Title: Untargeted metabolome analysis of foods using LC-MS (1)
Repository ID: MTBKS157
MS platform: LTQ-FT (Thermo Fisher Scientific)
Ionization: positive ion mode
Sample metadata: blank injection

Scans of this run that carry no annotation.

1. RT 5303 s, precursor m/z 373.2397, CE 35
137.063 62
150.976 61
257.082 60
265.093 57
279.222 109
281.267 325
303.132 73
324.345 53
337.306 62
355.174 999

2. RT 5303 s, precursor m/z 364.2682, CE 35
136.833 207
161.072 122
235.278 229
237.255 122
279.145 124
328.841 183
333.271 247
345.986 999
347.138 385
353.915 150

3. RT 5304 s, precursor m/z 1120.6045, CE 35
592.771 383
775.866 832
954.519 452
1046.553 461
1083.141 999
1084.606 539

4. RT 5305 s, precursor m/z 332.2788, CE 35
110.981 181
181.041 145
196.963 140
261.109 321
279.241 797
283.119 522
299.782 151
300.742 413
314.063 906
315.242 999

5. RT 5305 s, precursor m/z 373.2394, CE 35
197.244 39
264.931 50
279.324 84
337.343 32
342.415 31
345.105 31
355.196 999
356.134 91
356.944 37
364.041 55

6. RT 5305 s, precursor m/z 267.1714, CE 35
98.852 70
154.896 259
210.915 999
249.054 154

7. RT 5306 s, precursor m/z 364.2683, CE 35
153.068 75
219.072 88
300.962 137
306.301 207
315.085 102
320.034 222
328.371 260
333.261 246
346.081 999
347.217 428

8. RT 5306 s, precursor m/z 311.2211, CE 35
163.043 32
227.229 32
241.197 44
253.102 175
271.251 35
275.153 124
293.202 999

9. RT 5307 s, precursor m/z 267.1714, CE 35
154.811 274
210.883 999
249.233 153

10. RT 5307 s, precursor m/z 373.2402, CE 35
166.913 87
183.228 57
279.140 199
281.165 102
306.303 69
329.265 48
337.236 72
339.334 53
341.234 67
355.099 999

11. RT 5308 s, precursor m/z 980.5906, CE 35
353.266 137
373.199 135
445.242 220
611.544 93
743.028 207
771.490 179
813.561 201
859.297 150
944.352 97
963.332 999

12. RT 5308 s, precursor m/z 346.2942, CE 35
137.028 155
151.094 184
169.091 129
261.272 162
279.284 999
293.271 210
297.179 190
314.845 150
328.128 712
328.932 291

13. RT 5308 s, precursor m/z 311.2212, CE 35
177.085 33
251.311 41
253.142 113
275.169 78
293.178 999

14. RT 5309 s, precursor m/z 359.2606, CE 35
251.253 255
265.264 130
323.236 47
341.265 999

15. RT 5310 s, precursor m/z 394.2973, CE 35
127.041 82
172.955 195
176.853 99
221.092 76
236.905 120
320.345 206
341.159 330
345.283 204
376.349 999
377.392 338

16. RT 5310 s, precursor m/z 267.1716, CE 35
154.881 206
210.987 999

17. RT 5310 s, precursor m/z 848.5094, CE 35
332.899 228
373.152 102
388.883 105
485.022 134
505.098 106
549.069 112
681.161 179
765.897 98
831.013 999
831.620 563

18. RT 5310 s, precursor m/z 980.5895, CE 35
290.994 111
403.021 323
595.399 999
698.488 280
725.577 305
917.002 330
963.269 679

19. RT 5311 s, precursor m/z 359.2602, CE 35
187.008 31
247.250 40
251.296 205
265.242 182
315.342 40
341.239 999

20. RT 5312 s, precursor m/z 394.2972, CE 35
189.235 380
204.226 360
282.066 439
292.965 358
323.189 339
341.324 999
345.151 988
376.211 853
377.186 796
385.342 715

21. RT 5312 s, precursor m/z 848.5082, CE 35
353.096 53
416.935 83
489.568 59
549.006 77
592.877 95
637.082 149
727.243 70
753.665 39
813.378 56
831.381 999

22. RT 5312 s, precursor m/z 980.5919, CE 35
308.905 85
372.995 79
441.210 129
503.083 91
610.600 168
655.616 135
681.380 79
727.218 160
787.224 120
963.208 999

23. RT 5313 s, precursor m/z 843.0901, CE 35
279.130 999
396.026 836
542.370 532
543.381 535
684.137 739
789.710 427
799.318 386
806.022 406
824.149 649
824.805 848

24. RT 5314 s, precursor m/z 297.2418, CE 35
183.051 43
197.095 73
221.230 31
225.205 48
239.133 139
261.279 40
279.223 999

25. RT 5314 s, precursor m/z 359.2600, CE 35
173.055 42
247.308 58
251.297 216
265.326 100
341.201 999

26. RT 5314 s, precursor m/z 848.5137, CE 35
309.232 95
311.290 145
357.267 247
373.188 280
447.346 77
462.870 72
604.201 86
727.169 173
831.319 999
831.997 119

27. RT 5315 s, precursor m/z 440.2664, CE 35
225.030 115
271.012 120
281.145 169
295.221 127
353.345 216
377.305 192
386.977 190
404.651 117
422.088 999
423.335 136

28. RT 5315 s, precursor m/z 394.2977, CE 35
242.913 294
306.207 237
341.390 980
346.996 220
353.114 529
357.842 210
358.873 381
375.889 785
377.095 999
378.080 267

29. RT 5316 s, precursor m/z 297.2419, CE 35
183.135 46
197.101 105
211.216 50
225.181 43
239.098 96
261.240 53
279.166 999

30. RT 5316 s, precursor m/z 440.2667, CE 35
114.155 150
158.957 134
263.141 235
311.365 163
353.299 394
357.210 151
399.461 185
422.196 999
423.260 371
425.171 233

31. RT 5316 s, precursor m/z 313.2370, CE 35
272.756 59
278.734 38
296.003 290
297.200 999

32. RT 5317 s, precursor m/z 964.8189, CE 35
354.251 141
530.608 328
688.785 999
756.471 240
790.082 113
807.174 100
878.543 139
902.681 243
919.398 146
946.896 431

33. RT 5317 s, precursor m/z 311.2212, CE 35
211.185 58
251.316 47
253.148 132
265.110 40
275.251 134
283.150 32
293.113 999

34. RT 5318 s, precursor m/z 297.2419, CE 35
183.098 31
197.147 55
211.049 67
221.131 40
225.193 50
237.265 39
239.221 133
251.177 39
261.199 32
279.175 999

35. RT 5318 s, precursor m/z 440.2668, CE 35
245.246 76
247.263 94
281.180 110
289.197 81
353.352 134
386.812 230
394.360 174
409.233 131
414.659 77
422.123 999

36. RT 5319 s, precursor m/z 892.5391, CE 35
397.276 278
403.092 348
417.029 813
593.320 425
787.555 282
816.339 220
856.349 232
874.839 384
875.458 999
877.455 480

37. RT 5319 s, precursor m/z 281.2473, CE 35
105.004 39
122.957 44
149.046 89
181.053 43
183.139 51
189.186 44
223.016 156
239.294 126
263.247 999
265.242 50

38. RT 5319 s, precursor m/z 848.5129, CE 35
359.139 61
374.381 99
400.771 43
549.133 172
681.437 42
700.466 78
728.374 98
813.925 222
831.515 999
832.504 705

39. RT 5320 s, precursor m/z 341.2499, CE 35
294.037 34
301.260 40
307.195 117
325.252 999

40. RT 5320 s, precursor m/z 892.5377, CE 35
380.689 39
417.242 36
681.241 46
727.367 39
771.454 43
800.628 43
813.220 45
831.418 32
860.248 45
875.252 999

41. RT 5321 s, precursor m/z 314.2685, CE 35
265.184 32
272.888 49
279.284 87
283.147 81
296.025 357
297.136 999
305.236 32

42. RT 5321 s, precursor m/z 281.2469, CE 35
109.080 58
149.039 49
168.980 54
175.073 51
217.248 56
219.200 60
223.186 75
239.152 189
245.276 442
263.224 999

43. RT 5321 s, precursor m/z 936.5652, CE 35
460.208 74
471.020 51
593.304 58
637.207 45
681.178 42
815.406 94
816.423 126
895.854 40
919.743 523
920.389 999

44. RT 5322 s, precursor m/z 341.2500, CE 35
149.187 38
247.242 36
305.136 32
323.293 999

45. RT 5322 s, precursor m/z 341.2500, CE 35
247.235 36
307.361 57
325.305 999

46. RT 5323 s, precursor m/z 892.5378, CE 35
311.232 96
373.170 61
417.119 34
499.953 37
505.293 56
529.238 39
560.286 53
611.196 42
771.155 70
875.309 999

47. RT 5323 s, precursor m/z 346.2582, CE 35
151.005 89
168.948 85
250.256 106
251.222 92
275.304 163
279.257 558
293.209 221
315.187 95
328.203 999
328.942 162

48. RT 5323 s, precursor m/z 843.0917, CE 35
306.094 446
370.110 481
818.745 454
825.779 999

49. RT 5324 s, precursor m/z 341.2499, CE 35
305.258 38
323.267 999

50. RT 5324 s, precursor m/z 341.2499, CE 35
301.223 39
307.287 62
324.118 42
325.309 999

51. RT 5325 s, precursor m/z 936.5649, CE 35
373.140 107
417.025 83
549.242 50
815.348 63
875.055 43
919.263 999

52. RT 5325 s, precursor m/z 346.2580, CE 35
227.081 273
235.130 133
275.258 123
279.344 927
283.300 133
297.075 260
304.711 168
310.306 281
328.172 999
329.254 186

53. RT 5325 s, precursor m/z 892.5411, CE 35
306.168 125
315.221 326
353.061 188
530.216 188
593.335 93
620.251 394
629.137 188
805.352 999
876.099 753
876.812 157

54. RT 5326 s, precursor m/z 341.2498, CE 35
305.339 31
323.299 999

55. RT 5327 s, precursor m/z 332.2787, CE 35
192.880 254
210.771 199
227.255 292
237.194 999
253.124 300
279.282 941
283.232 212
300.850 217
314.106 800
315.151 856

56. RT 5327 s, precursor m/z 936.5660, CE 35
293.045 66
311.356 67
373.423 72
417.253 89
507.515 71
592.946 59
813.184 62
815.230 245
918.872 98
919.516 999

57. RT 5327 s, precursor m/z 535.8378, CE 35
254.928 551
310.847 506
457.391 496
470.377 489
483.241 417
486.573 422
489.680 511
491.287 865
499.540 614
517.312 999

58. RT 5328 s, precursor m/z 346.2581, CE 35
169.118 195
196.936 105
203.073 131
275.286 161
279.217 847
304.901 127
310.208 481
311.191 119
328.060 999
328.866 397

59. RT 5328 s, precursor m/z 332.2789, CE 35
122.946 108
189.082 86
225.079 115
227.176 114
279.304 88
283.220 212
296.954 237
313.898 999
314.934 301
322.990 215

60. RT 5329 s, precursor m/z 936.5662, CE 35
312.950 69
373.240 78
416.934 83
419.130 105
461.109 79
637.076 178
806.111 74
815.305 211
918.578 382
919.445 999

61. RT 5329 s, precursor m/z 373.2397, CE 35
137.001 52
173.037 69
175.210 52
279.167 278
281.261 215
337.320 62
339.278 106
341.837 44
354.685 226
355.377 999

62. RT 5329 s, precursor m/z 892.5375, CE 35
278.885 52
429.374 145
461.783 44
550.587 46
612.139 44
832.735 62
838.822 143
858.416 171
875.161 337
876.222 999

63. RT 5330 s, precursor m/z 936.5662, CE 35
317.952 183
374.387 115
402.362 121
410.964 175
417.364 227
441.053 184
479.470 121
821.109 158
919.379 132
920.194 999

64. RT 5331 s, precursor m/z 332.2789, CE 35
147.082 274
167.178 192
199.176 224
226.836 277
255.209 283
279.267 999
296.818 471
310.985 251
314.064 418
314.816 484

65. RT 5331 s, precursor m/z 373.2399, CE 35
161.074 89
265.308 88
279.190 316
281.290 155
284.937 64
324.102 115
337.318 172
339.274 78
354.656 105
355.319 999

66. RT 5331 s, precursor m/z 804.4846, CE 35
353.071 55
373.236 81
398.715 38
463.205 59
550.965 39
595.474 46
683.288 217
743.034 42
786.711 175
787.453 999

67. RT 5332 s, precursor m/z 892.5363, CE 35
356.929 64
389.426 42
567.284 35
749.691 46
751.333 282
772.028 153
787.337 327
875.362 422
876.440 999

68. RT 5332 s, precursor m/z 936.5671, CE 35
353.146 80
417.766 175
442.315 461
461.990 262
486.397 254
508.007 310
876.133 73
877.953 103
919.432 457
920.369 999

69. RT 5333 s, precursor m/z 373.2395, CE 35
172.999 86
201.837 44
243.790 43
265.232 121
273.134 47
279.234 127
281.091 104
337.321 51
355.181 999
356.072 103

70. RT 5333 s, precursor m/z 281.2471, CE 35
148.973 67
169.076 129
183.134 166
203.071 73
205.143 88
221.245 70
223.218 170
235.070 62
245.296 796
263.233 999

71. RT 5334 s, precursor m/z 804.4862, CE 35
353.196 91
373.339 39
416.922 66
418.965 41
427.350 36
594.974 55
708.641 32
750.522 34
786.380 62
787.387 999

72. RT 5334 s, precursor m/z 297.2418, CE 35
128.983 40
143.057 59
184.828 73
199.255 42
221.184 47
253.105 31
263.117 60
281.164 999

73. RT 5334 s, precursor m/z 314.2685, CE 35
95.117 39
272.849 41
279.193 33
296.025 208
297.125 999

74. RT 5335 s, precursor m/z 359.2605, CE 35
186.970 40
251.216 293
265.288 122
315.286 42
323.301 59
341.326 999

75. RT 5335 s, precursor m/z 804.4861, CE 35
373.370 125
401.343 43
603.711 69
639.388 52
681.072 42
683.084 155
735.344 49
750.249 58
786.778 297
787.428 999

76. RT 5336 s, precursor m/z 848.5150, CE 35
415.295 60
455.047 66
488.691 70
593.296 129
623.581 131
655.262 107
704.130 77
725.311 59
727.481 200
831.442 999

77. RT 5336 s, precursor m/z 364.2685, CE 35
123.104 246
134.860 265
173.150 286
197.147 276
221.194 318
237.291 518
297.284 401
323.161 184
346.086 805
346.955 999

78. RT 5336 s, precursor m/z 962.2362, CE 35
326.284 204
451.330 999
625.766 414
727.002 497
731.728 457
827.781 177

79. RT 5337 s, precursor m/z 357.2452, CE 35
265.323 141
323.258 46
341.253 999

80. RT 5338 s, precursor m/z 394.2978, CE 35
184.833 115
207.116 80
294.042 128
312.209 104
327.040 77
345.190 147
349.816 74
363.211 202
367.760 97
376.382 999

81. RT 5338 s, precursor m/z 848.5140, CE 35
299.036 66
355.243 59
369.396 67
373.001 60
397.170 135
637.523 80
727.272 61
788.381 59
830.750 392
831.386 999

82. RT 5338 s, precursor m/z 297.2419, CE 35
143.012 37
199.156 34
281.251 999

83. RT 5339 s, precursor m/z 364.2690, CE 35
191.192 86
192.067 85
208.168 129
277.267 185
297.312 105
315.150 226
323.167 146
332.895 99
346.304 999
355.434 112

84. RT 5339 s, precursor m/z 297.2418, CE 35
183.037 30
197.127 106
211.092 61
225.123 93
237.169 34
239.090 175
243.169 49
279.241 999

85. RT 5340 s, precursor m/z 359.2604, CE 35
247.292 51
251.280 253
265.308 82
323.316 58
341.198 999

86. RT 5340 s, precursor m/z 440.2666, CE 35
295.112 91
346.402 99
348.832 103
387.075 223
393.964 194
409.065 135
422.177 999
423.141 123
425.304 89
437.711 116

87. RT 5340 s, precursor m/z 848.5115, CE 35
249.073 58
417.148 111
441.111 53
549.494 51
727.237 66
787.375 69
812.517 59
830.831 394
831.478 999
834.057 70

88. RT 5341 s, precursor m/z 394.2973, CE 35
185.199 375
199.111 273
282.164 594
341.054 999
345.950 436
350.815 358
358.103 811
363.411 290
376.024 963
377.347 466

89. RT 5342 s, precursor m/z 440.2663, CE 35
161.185 100
239.283 156
275.049 104
282.722 100
353.241 97
366.194 121
394.200 100
404.960 216
409.293 155
422.269 999

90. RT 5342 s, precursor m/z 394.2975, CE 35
225.209 155
264.267 156
292.172 208
298.257 240
309.323 265
323.390 159
324.867 170
352.349 164
376.024 355
377.247 999

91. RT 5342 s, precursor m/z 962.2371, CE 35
733.574 226
745.847 532
873.809 999
932.522 361

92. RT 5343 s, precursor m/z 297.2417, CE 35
183.115 38
271.242 30
281.244 999
290.876 33

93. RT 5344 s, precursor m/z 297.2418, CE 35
182.961 44
197.057 109
211.106 90
221.165 35
225.061 79
237.093 72
239.098 177
243.160 35
261.306 41
279.173 999

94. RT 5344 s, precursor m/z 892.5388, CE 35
309.324 57
313.363 59
373.152 60
403.237 58
549.420 38
681.266 39
683.271 43
771.234 207
787.279 40
875.360 999

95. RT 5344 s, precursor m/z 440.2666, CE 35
147.096 150
186.869 225
223.215 138
262.947 134
353.297 265
387.070 184
394.032 170
405.228 148
422.261 999
423.245 220

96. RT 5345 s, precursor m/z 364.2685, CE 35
121.121 241
267.878 306
297.264 273
318.152 273
319.911 272
328.342 362
329.206 236
346.202 999
347.078 790
355.058 324

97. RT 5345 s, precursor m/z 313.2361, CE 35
183.073 99
197.184 44
277.142 31
292.323 72
295.098 999

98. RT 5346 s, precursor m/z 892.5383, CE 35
373.203 89
397.290 40
401.217 45
416.840 52
551.371 52
743.196 59
771.351 71
831.398 45
874.756 62
875.455 999

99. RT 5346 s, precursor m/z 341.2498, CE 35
325.188 999

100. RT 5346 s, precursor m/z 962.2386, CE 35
359.143 218
688.347 242
709.766 304
908.701 999
938.169 373
944.021 291

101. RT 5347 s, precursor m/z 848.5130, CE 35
295.226 59
347.866 57
373.282 151
416.656 72
529.188 61
577.289 78
580.587 61
700.438 76
831.303 999
832.242 738

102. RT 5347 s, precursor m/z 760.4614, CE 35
269.245 49
313.331 103
329.341 46
447.061 75
487.375 54
549.135 71
639.450 246
717.589 53
742.226 177
743.221 999

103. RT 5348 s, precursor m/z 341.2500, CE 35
305.315 32
323.246 999

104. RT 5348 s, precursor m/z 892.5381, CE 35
338.714 31
373.144 139
401.132 46
489.491 34
683.066 39
743.480 34
771.166 91
856.991 40
874.639 31
875.299 999

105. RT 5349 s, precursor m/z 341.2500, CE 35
249.085 36
325.275 999

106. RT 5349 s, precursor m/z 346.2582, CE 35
109.001 156
223.037 252
227.111 254
239.293 203
279.216 889
292.805 123
297.097 309
304.971 351
309.852 386
328.189 999

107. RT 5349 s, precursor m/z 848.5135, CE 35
314.388 60
373.232 189
461.267 80
490.222 65
611.327 101
697.028 59
727.474 228
814.342 126
831.518 999
832.383 935

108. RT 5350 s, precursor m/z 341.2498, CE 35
305.322 34
323.279 999

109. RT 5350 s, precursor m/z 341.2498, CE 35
301.361 38
307.251 54
325.217 999

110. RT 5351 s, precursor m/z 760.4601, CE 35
225.108 39
264.966 41
417.016 79
637.239 49
639.427 39
737.265 38
741.461 44
742.604 132
743.383 999

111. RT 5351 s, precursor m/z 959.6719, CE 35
398.453 684
645.385 581
699.020 186
735.906 999
833.196 477
940.979 415

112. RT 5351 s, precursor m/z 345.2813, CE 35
153.002 80
213.063 98
223.255 84
225.009 82
279.294 481
293.338 131
310.128 498
310.846 233
328.145 999
328.985 527

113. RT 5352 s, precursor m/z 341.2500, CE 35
305.324 34
323.278 999

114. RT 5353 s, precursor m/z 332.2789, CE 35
112.863 403
147.135 156
155.016 165
168.875 176
225.244 246
239.155 195
279.266 419
296.329 175
314.162 999
315.118 566

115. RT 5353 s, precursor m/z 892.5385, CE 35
373.183 63
374.180 78
416.289 46
441.536 37
490.288 36
744.338 39
769.445 54
772.235 86
875.314 204
876.310 999

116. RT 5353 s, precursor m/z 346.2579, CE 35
225.123 110
227.091 251
239.231 128
241.221 199
261.150 214
279.269 968
304.911 131
310.319 113
328.208 999
329.193 580

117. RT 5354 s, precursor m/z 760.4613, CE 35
225.251 52
373.128 49
507.371 50
639.230 94
655.280 31
707.466 33
724.632 31
743.333 999

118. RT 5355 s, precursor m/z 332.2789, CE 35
108.938 115
223.153 192
239.212 176
255.143 143
261.261 98
279.297 999
299.059 146
301.087 270
313.972 419
315.134 460
